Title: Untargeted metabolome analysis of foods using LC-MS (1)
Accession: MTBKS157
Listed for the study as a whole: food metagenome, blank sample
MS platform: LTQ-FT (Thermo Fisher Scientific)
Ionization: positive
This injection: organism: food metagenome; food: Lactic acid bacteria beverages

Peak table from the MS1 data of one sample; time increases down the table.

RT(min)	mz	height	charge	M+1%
47.26	1014.031	1.2e5	2	129
47.26	599.989	1.1e5	3	113
47.33	907.994	1.1e5	2	104
47.50	683.864	2.5e6	2	74
47.50	1151.621	1.1e5	-	-
47.57	1265.918	4.7e5	-	-
47.57	1265.582	4.3e5	-	-
47.57	1175.853	4.0e5	-	-
47.57	1266.252	3.7e5	-	-
47.57	1118.086	1.1e5	-	-
47.65	859.504	5.4e6	2	99
47.65	573.339	8.2e5	3	103
47.65	820.441	2.1e5	2	84
47.65	1117.830	1.1e5	2	74
47.73	1014.528	1.5e5	2	65
47.81	863.959	6.6e5	2	97
47.81	602.348	2.8e5	2	72
47.81	720.865	1.9e5	-	-
47.81	1014.277	1.3e5	2	104
47.81	872.972	1.2e5	-	-
48.07	941.037	2.5e6	2	109
48.07	627.693	7.3e5	3	108
48.07	963.541	3.2e5	-	-
48.07	963.290	3.0e5	2	96
48.07	963.036	1.2e5	-	-
48.15	651.343	6.5e5	2	74
48.15	795.476	2.9e5	2	100
48.15	886.510	2.9e5	2	89
48.15	1302.686	2.3e5	-	-
48.32	1064.311	4.7e5	2	71
48.32	1064.060	3.4e5	2	139
48.32	730.954	3.0e5	2	80
48.32	514.300	2.0e5	-	-
48.32	1063.804	1.6e5	-	-
48.32	1027.593	1.2e5	-	-
48.49	641.846	2.0e5	2	72
48.49	710.870	1.1e5	-	-
48.49	1282.685	1.1e5	1	79
48.67	906.483	1.8e5	-	-
48.67	968.041	1.3e5	2	112
